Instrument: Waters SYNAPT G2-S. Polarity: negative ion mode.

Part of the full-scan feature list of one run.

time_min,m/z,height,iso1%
10.90,233.971,1.9e2,-
10.96,333.924,3.8e2,-
10.96,448.829,2.6e2,-
10.96,754.727,1.8e2,-
10.96,578.785,1.6e2,-
10.96,849.724,1.5e2,-
11.03,736.754,5.6e2,-
11.03,710.752,5.0e2,-
11.03,819.743,1.8e2,-
11.03,784.741,1.5e2,-
11.09,538.881,3.6e2,-
11.09,183.012,2.6e2,-
11.17,490.812,3.2e2,-
11.17,782.741,3.0e2,-
11.17,244.974,2.3e2,-
11.17,673.859,1.6e2,-
11.23,668.764,5.5e2,-
11.23,806.744,4.5e2,-
11.23,409.312,2.7e2,-
11.23,827.779,1.4e2,-
11.31,628.786,3.7e2,-
11.31,637.821,3.3e2,-
11.31,849.763,3.0e2,-
11.31,600.768,3.0e2,-
11.31,757.819,2.3e2,-
11.31,602.778,1.9e2,-
11.31,768.705,1.7e2,-
11.31,134.060,1.7e2,-
11.31,845.708,1.6e2,-
11.31,732.814,1.6e2,-
11.37,364.859,4.7e2,-
11.37,840.695,2.0e2,-
11.37,839.689,1.9e2,-
11.42,736.744,7.6e2,-
11.42,292.986,4.7e2,-
11.42,668.774,3.7e2,-
11.42,213.038,3.1e2,-
11.42,764.805,2.7e2,-
11.42,646.767,1.9e2,-
11.42,836.759,1.7e2,-
11.50,187.097,4.0e2,-
11.50,600.781,3.1e2,-
11.50,279.165,2.1e2,-
11.50,290.856,2.0e2,-
11.56,365.140,5.4e2,-
11.56,686.743,3.9e2,-
11.56,653.789,2.1e2,-
11.56,265.951,2.0e2,-
11.64,790.757,4.4e2,-
11.64,594.839,3.9e2,-
11.64,209.079,3.7e2,-
11.64,442.895,2.9e2,-
11.64,832.794,2.2e2,-
11.64,265.938,2.1e2,-
11.64,492.358,1.3e2,-
11.70,798.796,2.5e2,-
11.70,824.722,2.1e2,-
11.70,228.884,1.8e2,-
11.77,774.788,6.2e2,-
11.77,690.832,3.6e2,-
11.77,239.067,3.1e2,-
11.77,328.810,2.6e2,-
11.77,422.823,2.6e2,-
11.83,758.812,3.2e2,-
11.83,376.948,2.6e2,-
11.83,809.757,2.5e2,-
11.83,815.776,2.4e2,-
11.83,230.900,1.8e2,-
11.83,146.922,1.7e2,-
11.89,789.768,3.4e2,-
11.89,670.756,3.1e2,-
11.89,710.740,2.7e2,-
11.97,128.959,5.6e2,-
11.97,826.798,2.6e2,-
11.97,848.710,2.1e2,-
11.97,353.199,2.1e2,-
12.03,638.813,4.7e2,-
12.03,271.064,4.1e2,-
12.03,546.832,2.7e2,-
12.03,490.811,2.4e2,-
12.03,560.800,2.3e2,-
12.03,810.687,2.0e2,-
12.03,137.024,1.9e2,-
12.03,168.989,1.8e2,-
12.10,696.773,5.6e2,-
12.10,726.721,3.9e2,-
12.10,274.887,2.8e2,-
12.10,410.857,2.3e2,-
12.10,444.890,2.2e2,-
12.10,764.767,1.9e2,-
12.10,812.686,1.5e2,-
12.16,752.724,3.4e2,-
12.16,816.779,3.3e2,-
12.16,432.844,2.6e2,-
12.24,824.809,7.4e2,-
12.24,569.835,3.4e2,-
12.24,805.737,2.7e2,-
12.24,806.781,2.2e2,-
12.24,277.066,1.9e2,-
12.30,680.799,4.8e2,-
